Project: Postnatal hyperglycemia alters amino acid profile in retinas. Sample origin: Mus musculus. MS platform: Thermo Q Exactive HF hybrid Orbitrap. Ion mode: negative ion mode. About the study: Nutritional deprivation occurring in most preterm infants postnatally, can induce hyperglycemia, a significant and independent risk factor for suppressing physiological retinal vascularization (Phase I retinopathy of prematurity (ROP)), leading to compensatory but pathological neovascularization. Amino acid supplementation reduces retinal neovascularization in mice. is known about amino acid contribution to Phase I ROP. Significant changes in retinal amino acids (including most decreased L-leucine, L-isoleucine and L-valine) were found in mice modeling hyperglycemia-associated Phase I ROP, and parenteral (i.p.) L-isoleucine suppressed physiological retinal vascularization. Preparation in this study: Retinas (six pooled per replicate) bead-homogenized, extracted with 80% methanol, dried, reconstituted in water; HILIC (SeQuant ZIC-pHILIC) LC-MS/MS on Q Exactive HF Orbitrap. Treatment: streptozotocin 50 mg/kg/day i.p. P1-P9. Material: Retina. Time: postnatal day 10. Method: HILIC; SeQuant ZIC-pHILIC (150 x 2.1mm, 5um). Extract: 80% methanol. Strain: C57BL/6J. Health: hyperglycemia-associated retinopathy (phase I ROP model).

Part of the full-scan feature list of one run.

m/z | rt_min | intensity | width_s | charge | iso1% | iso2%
187.0809 | 3.59 | 2.5e4 | 84 | - | - | -
192.0880 | 3.59 | 2.4e4 | 10 | - | - | -
80.0242 | 3.59 | 2.4e4 | 15 | - | - | -
168.0491 | 3.59 | 2.3e4 | 171 | - | - | -
226.0838 | 3.59 | 2.2e4 | 6 | - | - | -
246.0991 | 3.59 | 1.7e4 | 10 | - | - | -
106.0204 | 3.61 | 6.1e4 | 9 | - | - | -
242.0065 | 3.61 | 3.9e4 | 9 | - | - | -
199.0754 | 3.61 | 2.6e4 | 10 | - | - | -
312.0108 | 3.61 | 2.5e4 | 9 | - | - | -
205.1073 | 3.61 | 1.9e4 | 36 | - | - | -
228.9312 | 3.63 | 1.1e5 | 132 | - | - | -
179.0104 | 3.63 | 5.9e4 | 15 | - | - | -
234.0765 | 3.63 | 2.6e4 | 42 | - | - | -
166.9768 | 3.65 | 2.2e4 | 5 | - | - | -
105.9957 | 3.65 | 2.0e4 | 13 | - | - | -
185.1537 | 3.65 | 2.0e4 | 86 | - | - | -
119.0349 | 3.65 | 1.9e4 | 7 | - | - | -
114.0548 | 3.67 | 3.0e4 | 205 | - | - | -
166.0162 | 3.67 | 2.5e4 | 9 | - | - | -
91.0051 | 3.72 | 2.3e4 | 72 | - | - | -
74.9896 | 3.74 | 4.5e4 | 36 | - | - | -
166.9773 | 3.74 | 3.4e4 | 9 | - | - | -
165.9402 | 3.76 | 2.0e4 | 11 | - | - | -
152.0817 | 3.79 | 2.0e4 | 74 | - | - | -
172.9903 | 3.81 | 1.2e5 | 12 | 1 | 6 | -
94.0287 | 3.83 | 2.2e4 | 141 | - | - | -
115.0501 | 3.87 | 1.9e4 | 34 | - | - | -
177.0772 | 3.90 | 1.5e5 | 99 | - | - | -
162.0662 | 3.90 | 1.4e5 | 84 | - | - | -
173.0823 | 3.90 | 1.2e5 | 81 | - | - | -
190.0724 | 3.90 | 1.1e5 | 101 | 1 | 9 | -
213.0886 | 3.90 | 9.9e4 | 82 | - | - | -
107.0239 | 3.90 | 9.6e4 | 96 | - | - | -
161.0458 | 3.90 | 8.6e4 | 43 | - | - | -
161.0822 | 3.90 | 7.4e4 | 96 | - | - | -
225.0887 | 3.90 | 7.3e4 | 96 | - | - | -
184.0619 | 3.90 | 7.0e4 | 73 | - | - | -
135.0664 | 3.90 | 7.0e4 | 100 | - | - | -
117.0194 | 3.90 | 6.2e4 | 21 | - | - | -
